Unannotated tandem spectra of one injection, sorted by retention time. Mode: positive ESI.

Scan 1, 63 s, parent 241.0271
{162.973; 10000 | 180.984; 2166 | 164.970; 1401 | 160.965; 934 | 53.010; 903 | 174.991; 888 | 164.029; 779 | 180.060; 763 | 181.988; 763 | 162.943; 732}

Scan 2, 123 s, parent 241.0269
{162.973; 10000 | 180.986; 2489 | 163.976; 1863 | 163.035; 901 | 170.973; 809 | 199.121; 809 | 193.079; 748 | 130.917; 718 | 115.074; 703 | 134.087; 687}

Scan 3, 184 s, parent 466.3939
{412.283; 10000 | 430.294; 7383 | 413.286; 3840 | 448.304; 2111 | 337.250; 2037 | 431.295; 1987 | 449.305; 927 | 338.256; 871 | 227.142; 598 | 225.162; 448}

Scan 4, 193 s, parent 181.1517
{101.002; 10000 | 163.109; 3484 | 140.994; 2415 | 107.085; 2347 | 141.959; 1937 | 162.969; 1595 | 91.058; 1549 | 138.045; 1390 | 122.066; 1207 | 145.985; 1207}

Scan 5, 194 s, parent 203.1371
{162.972; 10000 | 151.083; 4157 | 100.995; 3917 | 185.124; 3615 | 147.084; 3134 | 133.039; 3072 | 159.114; 3013 | 139.041; 2953 | 154.042; 2953 | 174.058; 2953}

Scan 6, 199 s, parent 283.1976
{203.103; 10000 | 281.131; 1057 | 101.003; 1044 | 162.970; 912 | 151.112; 744 | 122.101; 672 | 235.136; 672 | 221.009; 660 | 204.108; 648 | 180.061; 624}

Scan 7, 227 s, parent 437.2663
{247.085; 10000 | 211.061; 8629 | 275.087; 8003 | 403.129; 7878 | 269.181; 7251 | 435.354; 7001 | 167.116; 6625 | 343.167; 6625 | 391.196; 6625 | 212.070; 6500}

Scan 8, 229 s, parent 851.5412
{437.190; 10000 | 438.191; 1282 | 453.161; 1282 | 849.459; 1245 | 201.129; 1080 | 421.965; 1025 | 433.267; 1007 | 830.376; 952 | 149.018; 897 | 226.157; 897}

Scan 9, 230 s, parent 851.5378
{437.194; 10000 | 438.196; 3848 | 439.190; 1387 | 205.016; 1208 | 552.168; 1186 | 175.102; 1163 | 435.236; 1163 | 849.468; 1163 | 650.936; 1141 | 511.233; 1096}

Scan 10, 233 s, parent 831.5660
{437.192; 10000 | 438.197; 4072 | 417.228; 1405 | 391.235; 969 | 657.569; 905 | 277.057; 856 | 355.146; 840 | 416.224; 840 | 285.169; 824 | 285.145; 792}

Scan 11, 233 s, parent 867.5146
{453.165; 10000 | 454.168; 1987 | 455.171; 1519 | 437.193; 1315 | 438.196; 923 | 368.004; 861 | 327.074; 814 | 377.196; 782 | 644.919; 767 | 457.232; 735}

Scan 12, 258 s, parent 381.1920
{222.120; 10000 | 275.155; 9786 | 221.107; 9466 | 361.228; 8296 | 160.992; 8189 | 193.091; 6063 | 178.090; 5956 | 323.145; 5427 | 288.103; 5320 | 169.965; 5000}

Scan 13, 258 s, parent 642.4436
{337.103; 10000 | 328.222; 2708 | 338.105; 1841 | 329.228; 833 | 149.058; 767}

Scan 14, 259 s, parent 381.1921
{221.115; 10000 | 275.158; 5939 | 189.039; 4496 | 334.093; 3930 | 379.211; 3842 | 333.171; 3362 | 334.163; 3362 | 222.113; 3099 | 345.144; 2618 | 207.108; 2577}

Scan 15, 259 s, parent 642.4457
{337.104; 10000 | 328.223; 3269 | 338.107; 2084 | 329.224; 815 | 149.059; 641}

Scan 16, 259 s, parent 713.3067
{399.076; 10000 | 337.100; 5435 | 400.078; 3955 | 371.078; 2900 | 417.079; 1741 | 401.205; 1359 | 403.062; 1084 | 338.103; 1053 | 475.109; 992 | 328.224; 977}

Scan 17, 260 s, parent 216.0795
{160.990; 10000 | 105.033; 6167 | 186.041; 5527 | 195.046; 2983 | 177.036; 2544 | 179.002; 2532 | 197.010; 1254 | 150.133; 1053 | 179.970; 965 | 106.036; 915}

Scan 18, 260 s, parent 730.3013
{337.103; 10000 | 416.065; 8174 | 434.077; 5161 | 417.216; 2686 | 417.068; 2478 | 149.058; 2289 | 415.209; 2083 | 338.107; 1945 | 419.206; 1825 | 435.092; 1825}

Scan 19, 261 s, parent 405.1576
{337.100; 10000 | 338.108; 4514 | 328.223; 4028 | 149.058; 2188 | 339.105; 2101 | 403.250; 1233 | 329.230; 1094 | 279.059; 1059 | 160.992; 938 | 274.048; 920}

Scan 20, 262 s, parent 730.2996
{337.103; 10000 | 416.064; 5688 | 434.077; 3425 | 338.106; 2676 | 416.211; 1823 | 417.224; 1687 | 337.153; 1670 | 417.066; 1431 | 149.059; 1312 | 435.072; 1295}

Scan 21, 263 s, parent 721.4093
{337.104; 10000 | 338.106; 1876 | 237.051; 1218 | 405.160; 1132 | 469.117; 903 | 371.072; 874 | 390.189; 874 | 405.253; 874 | 563.228; 831 | 263.058; 817}

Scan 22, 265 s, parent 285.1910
{117.072; 10000 | 119.086; 4736 | 131.085; 4736 | 173.130; 4619 | 137.059; 3215 | 199.158; 3042 | 143.147; 2983 | 185.060; 2866 | 184.168; 2808 | 141.008; 2749}

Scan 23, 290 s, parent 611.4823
{307.155; 10000 | 325.168; 5347 | 211.063; 4690 | 343.177; 4448 | 257.104; 3586 | 239.095; 3569 | 229.073; 2708 | 195.068; 2086 | 326.171; 1810 | 240.098; 1362}

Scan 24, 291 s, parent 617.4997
{331.184; 10000 | 333.204; 2649 | 309.201; 2455 | 332.189; 1666 | 313.175; 1324 | 146.024; 1116 | 188.074; 982 | 231.082; 967 | 334.205; 938 | 159.041; 923}

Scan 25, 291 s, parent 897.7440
{307.156; 10000 | 211.062; 9146 | 611.382; 7969 | 325.165; 6411 | 239.094; 5908 | 612.383; 3962 | 343.178; 3801 | 229.077; 2673 | 308.158; 2656 | 326.174; 2561}

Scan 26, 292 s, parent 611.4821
{325.168; 10000 | 307.157; 7729 | 211.062; 7534 | 229.076; 4934 | 239.093; 4126 | 343.173; 3450 | 308.161; 3232 | 305.139; 2445 | 247.084; 2206 | 306.127; 2140}

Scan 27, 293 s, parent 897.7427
{611.383; 10000 | 307.157; 9121 | 211.063; 6846 | 325.167; 5444 | 612.385; 4282 | 331.184; 2302 | 229.074; 2295 | 239.095; 2288 | 308.159; 2195 | 383.173; 2052}

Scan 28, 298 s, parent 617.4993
{333.352; 10000 | 331.333; 8569 | 309.342; 5322 | 207.190; 2830 | 334.354; 1667 | 229.180; 1599 | 313.312; 1555 | 287.288; 1543 | 315.335; 1324 | 217.178; 1218}

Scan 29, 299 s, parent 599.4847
{310.345; 10000 | 309.341; 9722 | 207.191; 3562 | 311.345; 2347 | 208.193; 1550 | 149.159; 1531 | 313.314; 1357 | 291.322; 1332 | 292.324; 703 | 315.329; 693}

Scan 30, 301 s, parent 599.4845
{309.340; 10000 | 310.345; 6382 | 207.189; 5527 | 291.320; 2668 | 311.345; 1997 | 208.194; 1682 | 313.314; 1306 | 333.351; 875 | 315.330; 732 | 149.161; 581}

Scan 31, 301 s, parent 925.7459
{211.156; 10000 | 331.328; 6655 | 922.422; 6489 | 325.310; 5278 | 229.181; 5259 | 355.337; 4846 | 641.682; 4558 | 349.325; 4087 | 643.684; 3552 | 261.235; 3430}

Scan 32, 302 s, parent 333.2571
{207.191; 10000 | 287.289; 3474 | 229.182; 2830 | 206.219; 2644 | 313.313; 1658 | 247.240; 1453 | 315.331; 1340 | 246.266; 1294 | 223.228; 1229 | 288.293; 1210}

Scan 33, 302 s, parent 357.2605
{270.276; 10000 | 229.218; 6475 | 339.317; 1664 | 243.189; 1565 | 339.344; 1417 | 149.122; 1400 | 287.292; 1235 | 271.279; 1136 | 307.291; 1005 | 338.339; 906}

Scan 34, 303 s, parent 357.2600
{270.280; 10000 | 229.221; 7754 | 311.300; 5327 | 271.286; 2266 | 216.211; 1610 | 155.175; 1593 | 272.284; 1593 | 355.347; 1593 | 355.306; 1469 | 279.311; 1362}

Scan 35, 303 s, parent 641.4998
{333.351; 10000 | 357.363; 5044 | 355.342; 4741 | 207.189; 3838 | 331.331; 3164 | 311.300; 2751 | 358.365; 2416 | 334.354; 2186 | 229.183; 1942 | 287.293; 1912}

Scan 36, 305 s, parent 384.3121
{309.271; 10000 | 207.145; 4172 | 310.271; 852 | 185.122; 749 | 186.125; 721 | 212.149; 626 | 198.136; 543 | 269.237; 481 | 284.213; 467 | 301.224; 467}

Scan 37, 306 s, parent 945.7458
{315.126; 10000 | 355.153; 8813 | 307.156; 4790 | 373.166; 4768 | 659.383; 4329 | 285.114; 3735 | 303.125; 3691 | 211.063; 3647 | 325.168; 3560 | 349.169; 3428}

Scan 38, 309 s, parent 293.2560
{275.198; 10000 | 257.187; 2783 | 147.114; 2430 | 131.084; 2412 | 157.100; 2319 | 291.192; 2115 | 276.204; 1948 | 151.107; 1799 | 160.128; 1763 | 159.115; 1725}

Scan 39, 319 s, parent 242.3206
{162.972; 10000 | 104.915; 6916 | 147.080; 6811 | 147.058; 6702 | 185.045; 6382 | 223.057; 6172 | 211.098; 5958 | 125.040; 5853 | 119.087; 5424 | 161.108; 5214}

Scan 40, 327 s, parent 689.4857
{357.202; 10000 | 231.098; 3459 | 339.190; 2213 | 358.207; 1947 | 190.098; 1666 | 355.148; 1638 | 160.997; 770 | 309.213; 742 | 210.108; 728 | 220.104; 728}

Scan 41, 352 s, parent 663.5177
{365.135; 10000 | 366.141; 2102 | 367.144; 1299 | 319.115; 991 | 351.188; 974 | 342.148; 923 | 189.041; 889 | 241.076; 889 | 531.387; 889 | 333.170; 837}

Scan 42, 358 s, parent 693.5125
{359.218; 10000 | 271.127; 4382 | 342.212; 3359 | 360.223; 3223 | 375.181; 2771 | 341.209; 2495 | 373.141; 1532 | 357.168; 1434 | 365.137; 1434 | 189.088; 1395}

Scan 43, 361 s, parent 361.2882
{271.126; 10000 | 163.073; 6910 | 105.031; 5617 | 272.136; 4495 | 341.183; 3822 | 243.145; 3596 | 149.062; 3372 | 167.849; 3258 | 146.100; 3034 | 243.102; 3034}

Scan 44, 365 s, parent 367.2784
{365.133; 10000 | 365.205; 1903 | 147.115; 1599 | 107.049; 1215 | 161.064; 1194 | 301.139; 1093 | 75.929; 1053 | 329.254; 1053 | 158.092; 911 | 164.150; 911}

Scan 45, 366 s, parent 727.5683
{447.170; 10000 | 371.156; 9448 | 589.250; 9258 | 242.037; 9074 | 386.269; 9074 | 408.205; 9074 | 253.125; 8890 | 322.873; 8890 | 365.149; 8890 | 393.227; 8890}

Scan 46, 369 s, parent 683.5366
{382.203; 10000 | 133.100; 6819 | 161.109; 6591 | 611.293; 5795 | 671.264; 5795 | 191.036; 5567 | 225.798; 5343 | 524.378; 5114 | 584.362; 5114 | 343.250; 5000}

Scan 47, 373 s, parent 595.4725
{408.221; 10000 | 470.055; 10000 | 295.217; 8389 | 353.184; 8389 | 580.294; 8389 | 355.214; 8225 | 319.154; 8062 | 357.183; 8062 | 113.054; 7420 | 361.218; 7420}

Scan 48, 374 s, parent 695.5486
{359.216; 10000 | 360.218; 3701 | 191.067; 3257 | 381.199; 3169 | 383.215; 2213 | 341.209; 1680 | 215.139; 1628 | 361.221; 1514 | 339.157; 1158 | 172.043; 1132}

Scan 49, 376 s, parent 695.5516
{359.216; 10000 | 191.068; 6079 | 383.217; 3806 | 360.221; 3660 | 341.205; 3120 | 381.201; 2778 | 192.069; 1732 | 337.113; 1569 | 382.203; 1389 | 361.237; 1340}

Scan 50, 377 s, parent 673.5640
{359.218; 10000 | 191.067; 7285 | 337.231; 4822 | 360.219; 4077 | 192.070; 2074 | 338.234; 1444 | 361.228; 1072 | 357.169; 955 | 149.092; 873 | 235.127; 873}

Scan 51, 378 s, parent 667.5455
{257.107; 10000 | 239.094; 9224 | 335.188; 7129 | 353.198; 7114 | 275.119; 3196 | 371.202; 2815 | 535.328; 2761 | 354.204; 2725 | 351.160; 1896 | 336.188; 1877}

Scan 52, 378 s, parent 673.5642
{359.217; 10000 | 191.067; 7202 | 337.232; 3696 | 360.219; 2871 | 357.169; 2222 | 361.231; 1766 | 192.068; 1624 | 235.130; 1305 | 257.111; 1305 | 341.202; 1186}

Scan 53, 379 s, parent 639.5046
{301.142; 10000 | 321.199; 8090 | 269.226; 7806 | 239.099; 5106 | 361.247; 5106 | 191.066; 4823 | 329.183; 4400 | 105.071; 4045 | 141.061; 4045 | 135.124; 3974}

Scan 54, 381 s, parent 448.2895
{337.232; 10000 | 257.108; 8607 | 145.070; 6451 | 185.095; 5486 | 163.075; 5375 | 393.207; 5268 | 235.124; 5054 | 366.937; 4946 | 421.823; 4839 | 263.055; 4625}

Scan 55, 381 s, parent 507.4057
{257.104; 10000 | 335.175; 6349 | 421.229; 5716 | 298.176; 4682 | 505.351; 4682 | 437.236; 4287 | 153.985; 4208 | 395.242; 4048 | 239.094; 3969 | 306.146; 3969}

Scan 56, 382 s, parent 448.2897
{337.237; 10000 | 387.216; 9242 | 207.048; 8787 | 302.109; 8635 | 338.241; 8332 | 401.163; 8332 | 413.315; 8185 | 289.192; 7275 | 405.183; 7123 | 416.233; 6972}

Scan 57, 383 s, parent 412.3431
{337.236; 10000 | 235.129; 4475 | 338.210; 1444 | 335.184; 1337 | 353.212; 1320 | 195.109; 1230 | 280.237; 1123 | 370.188; 1088 | 310.893; 1052 | 365.162; 1052}

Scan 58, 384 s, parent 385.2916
{177.051; 10000 | 299.162; 10000 | 219.101; 6506 | 213.124; 6087 | 259.123; 5904 | 368.223; 5423 | 207.093; 5120 | 218.127; 5062 | 177.080; 4821 | 258.162; 4398}

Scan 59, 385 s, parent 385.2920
{259.125; 10000 | 219.097; 5882 | 218.128; 5292 | 167.064; 4757 | 367.224; 4545 | 253.154; 4385 | 323.195; 3851 | 247.126; 3635 | 213.070; 3208 | 327.248; 3101}

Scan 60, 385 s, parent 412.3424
{337.235; 10000 | 338.236; 1685 | 177.124; 1099 | 185.079; 712 | 198.088; 679 | 211.065; 632 | 319.224; 632 | 207.099; 473 | 246.114; 419 | 193.124; 406}

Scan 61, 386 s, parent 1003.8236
{667.442; 10000 | 335.188; 7305 | 211.061; 5469 | 353.200; 5044 | 668.448; 3601 | 689.427; 3445 | 695.441; 2764 | 229.075; 2708 | 359.215; 2639 | 375.182; 2192}

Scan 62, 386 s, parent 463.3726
{377.194; 10000 | 132.088; 7973 | 229.079; 7973 | 309.214; 7537 | 155.104; 7394 | 217.089; 7394 | 245.231; 7394 | 425.343; 7394 | 219.173; 6957 | 308.117; 6957}

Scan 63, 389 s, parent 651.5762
{337.233; 10000 | 338.237; 2751 | 207.096; 2313 | 177.125; 1096 | 339.238; 606 | 208.099; 430 | 341.209; 407}

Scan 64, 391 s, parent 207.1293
{168.094; 10000 | 177.101; 8374 | 181.053; 6245 | 155.109; 5127 | 165.020; 4417 | 195.111; 4163 | 186.106; 4111 | 195.059; 3655 | 110.975; 3604 | 105.025; 3452}

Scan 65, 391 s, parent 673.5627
{359.216; 10000 | 229.079; 3896 | 337.233; 3413 | 361.235; 3135 | 360.218; 2255 | 207.098; 2189 | 233.116; 1410 | 341.207; 1307 | 230.083; 1141 | 151.037; 928}

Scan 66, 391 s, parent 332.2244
{332.224; 10000 | 245.226; 8700 | 211.063; 6411 | 137.097; 5879 | 175.144; 5879 | 289.145; 5879 | 207.093; 5650 | 107.091; 4579 | 146.098; 4504 | 171.810; 4504}

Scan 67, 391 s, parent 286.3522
{211.065; 10000 | 284.325; 8444 | 229.079; 5655 | 197.004; 5000 | 164.155; 4506 | 119.090; 4345 | 207.065; 4261 | 103.073; 4180 | 109.105; 4180 | 201.095; 4096}

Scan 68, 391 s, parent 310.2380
{228.148; 10000 | 175.146; 4888 | 176.149; 3511 | 115.034; 1848 | 112.074; 1683 | 166.119; 1683 | 308.222; 1602 | 211.124; 1355 | 230.150; 1334 | 105.070; 1252}

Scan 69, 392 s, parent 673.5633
{359.215; 10000 | 229.080; 3359 | 360.219; 2898 | 361.232; 2469 | 193.083; 1929 | 217.083; 1908 | 337.233; 1879 | 341.204; 1815 | 207.095; 925 | 360.294; 719}

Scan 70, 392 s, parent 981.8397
{335.188; 10000 | 211.063; 8677 | 667.444; 6265 | 353.198; 4998 | 507.300; 3979 | 229.074; 3801 | 668.448; 2610 | 383.173; 2527 | 359.215; 2423 | 336.190; 2267}

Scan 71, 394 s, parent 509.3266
{507.322; 10000 | 507.315; 9693 | 215.067; 6873 | 211.063; 6746 | 158.033; 4661 | 140.082; 4050 | 289.079; 3558 | 336.175; 3437 | 287.085; 3312 | 157.023; 3251}

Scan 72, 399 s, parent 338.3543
{224.205; 10000 | 226.217; 6730 | 207.095; 6548 | 210.184; 6490 | 233.186; 6312 | 131.087; 5894 | 242.210; 5596 | 193.083; 5360 | 320.287; 5000 | 240.199; 4586}

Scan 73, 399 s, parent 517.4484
{252.075; 10000 | 386.019; 9309 | 249.145; 8964 | 255.191; 8794 | 448.194; 8448 | 470.155; 8273 | 397.223; 7927 | 330.145; 7758 | 441.332; 7758 | 451.339; 7588}

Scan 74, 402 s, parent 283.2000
{265.149; 10000 | 167.164; 8659 | 206.012; 8061 | 267.209; 8061 | 201.019; 7463 | 266.143; 7463 | 227.173; 7313 | 171.041; 7163 | 183.075; 7163 | 223.059; 7163}

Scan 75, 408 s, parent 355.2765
{353.209; 10000 | 297.122; 2392 | 355.282; 1988 | 201.945; 1647 | 147.115; 1584 | 218.134; 1460 | 143.993; 1399 | 260.158; 1399 | 334.215; 1399 | 277.177; 1336}

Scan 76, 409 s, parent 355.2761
{353.207; 10000 | 355.276; 6385 | 281.134; 3935 | 196.131; 3742 | 219.893; 3420 | 268.059; 3420 | 347.111; 3420 | 156.137; 3290 | 159.004; 3290 | 353.050; 3290}

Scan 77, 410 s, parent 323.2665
{249.143; 10000 | 321.237; 1874 | 250.147; 1844 | 208.143; 1801 | 283.141; 1581 | 221.116; 1288 | 149.090; 1215 | 165.085; 1186 | 305.206; 1113 | 121.063; 1069}

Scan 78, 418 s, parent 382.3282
{225.070; 10000 | 305.204; 6754 | 151.073; 5700 | 237.121; 5087 | 323.221; 4824 | 160.993; 4650 | 255.172; 4560 | 297.099; 4473 | 380.245; 4473 | 140.113; 4210}

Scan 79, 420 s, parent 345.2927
{329.244; 10000 | 109.105; 5981 | 330.244; 5981 | 115.057; 5874 | 232.171; 5874 | 103.053; 5771 | 218.164; 5771 | 149.137; 5464 | 145.106; 5259 | 163.101; 5259}

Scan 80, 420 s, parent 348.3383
{329.242; 10000 | 330.242; 7699 | 265.151; 7256 | 131.086; 6991 | 309.203; 6726 | 311.231; 6283 | 283.157; 6018 | 187.109; 5754 | 111.081; 5667 | 147.127; 5667}

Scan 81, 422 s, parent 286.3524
{284.328; 10000 | 265.142; 3878 | 220.938; 3721 | 283.152; 2868 | 249.187; 2752 | 284.288; 2752 | 129.070; 2364 | 233.194; 2248 | 141.045; 2209 | 207.134; 2093}

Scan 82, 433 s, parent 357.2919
{355.278; 10000 | 355.232; 8937 | 341.196; 8784 | 222.984; 7575 | 274.110; 6970 | 199.026; 6817 | 179.032; 6512 | 95.080; 6365 | 275.196; 6365 | 161.129; 6060}

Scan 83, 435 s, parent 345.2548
{163.077; 10000 | 327.231; 9314 | 243.210; 8628 | 343.220; 8628 | 217.198; 8051 | 293.122; 7131 | 165.082; 6324 | 174.058; 6211 | 286.260; 6211 | 313.228; 6211}

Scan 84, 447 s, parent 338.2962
{171.980; 10000 | 249.146; 9551 | 148.081; 9405 | 117.069; 8659 | 236.132; 8659 | 169.102; 8058 | 169.001; 7615 | 212.034; 7463 | 279.231; 7463 | 194.127; 7312}

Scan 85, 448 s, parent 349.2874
{261.144; 10000 | 220.141; 6001 | 260.133; 1614 | 221.113; 1578 | 347.136; 1509 | 233.149; 1492 | 262.144; 1246 | 149.093; 1158 | 347.218; 1158 | 136.078; 1053}

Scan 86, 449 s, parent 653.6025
{338.246; 10000 | 339.246; 3274 | 337.102; 1169 | 340.174; 926 | 337.233; 858 | 340.244; 760 | 338.102; 692 | 329.209; 594 | 341.173; 585 | 611.165; 565}

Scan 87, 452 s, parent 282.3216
{279.114; 10000 | 88.110; 8967 | 170.154; 8789 | 184.169; 8273 | 142.991; 7760 | 280.246; 7760 | 105.068; 7413 | 132.994; 7413 | 185.172; 7413 | 206.203; 7240}

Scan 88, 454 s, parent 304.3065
{138.134; 10000 | 248.169; 9675 | 172.154; 9043 | 266.088; 8885 | 302.128; 8885 | 134.110; 8569 | 155.091; 7933 | 161.131; 7455 | 189.167; 7297 | 198.114; 7297}

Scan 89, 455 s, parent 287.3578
{285.178; 10000 | 62.961; 4752 | 245.231; 4653 | 250.088; 4554 | 99.977; 4455 | 192.079; 4356 | 260.187; 4356 | 285.818; 4356 | 232.865; 4256 | 158.084; 4157}

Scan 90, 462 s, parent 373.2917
{205.081; 10000 | 273.173; 2749 | 371.250; 1581 | 335.149; 1323 | 144.982; 1237 | 371.158; 1065 | 207.985; 1048 | 330.994; 1031 | 145.060; 980 | 289.142; 962}

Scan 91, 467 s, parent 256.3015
{130.996; 10000 | 254.063; 8726 | 179.106; 8410 | 252.944; 8250 | 178.989; 8091 | 102.090; 7615 | 146.996; 7456 | 240.165; 7456 | 199.056; 7300 | 223.954; 7300}

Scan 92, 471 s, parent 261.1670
{181.095; 10000 | 148.076; 8135 | 129.128; 7288 | 135.028; 7118 | 259.073; 7118 | 198.105; 6782 | 231.170; 6612 | 259.111; 6271 | 259.280; 4238}

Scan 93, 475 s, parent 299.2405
{297.297; 10000 | 238.225; 5961 | 183.136; 4906 | 297.228; 4326 | 205.201; 4231 | 266.158; 4231 | 136.115; 4134 | 257.237; 4039 | 273.129; 3941 | 283.202; 3941}

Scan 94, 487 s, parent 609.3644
{531.233; 10000 | 550.254; 7923 | 591.258; 7509 | 551.265; 7013 | 476.213; 6266 | 577.240; 6015 | 559.229; 5852 | 532.238; 5724 | 549.249; 5309 | 477.237; 5269}

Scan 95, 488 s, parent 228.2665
{186.952; 10000 | 145.932; 7669 | 188.158; 4963 | 189.967; 4435 | 128.040; 4210 | 150.110; 3835 | 93.013; 3758 | 140.049; 3309 | 186.983; 3309 | 98.099; 3158}

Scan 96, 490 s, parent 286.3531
{243.228; 10000 | 284.291; 4466 | 269.229; 3628 | 145.115; 2558 | 284.325; 2558 | 146.013; 2418 | 262.244; 2418 | 129.989; 2372 | 95.085; 2326 | 139.113; 2326}

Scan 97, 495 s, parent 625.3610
{466.228; 10000 | 538.251; 9612 | 465.211; 7205 | 465.222; 6234 | 547.230; 5908 | 579.265; 5908 | 493.253; 5714 | 421.233; 5648 | 549.249; 5648 | 494.269; 5066}

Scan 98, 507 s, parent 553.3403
{551.346; 10000 | 201.072; 4126 | 289.933; 3845 | 295.114; 3635 | 265.153; 3496 | 419.194; 3216 | 158.959; 3147 | 291.209; 3147 | 405.162; 3147 | 289.171; 3076}

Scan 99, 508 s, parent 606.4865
{559.238; 10000 | 531.238; 9468 | 591.262; 7559 | 560.244; 6948 | 504.204; 6030 | 550.253; 5498 | 603.421; 5342 | 521.243; 5269 | 516.246; 4734 | 477.219; 4426}

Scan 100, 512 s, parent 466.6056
{189.164; 10000 | 287.158; 8751 | 349.215; 8440 | 271.163; 8285 | 397.214; 8285 | 135.043; 7969 | 365.158; 7969 | 169.001; 7658 | 168.949; 7502 | 260.932; 7502}

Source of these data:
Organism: Cyanobacteria
Instrument: maXis
Preparation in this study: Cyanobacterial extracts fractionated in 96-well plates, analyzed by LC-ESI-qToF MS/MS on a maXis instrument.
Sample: method: LC-ESI-qToF MS/MS, maXis
Dataset: Cyanobacteria
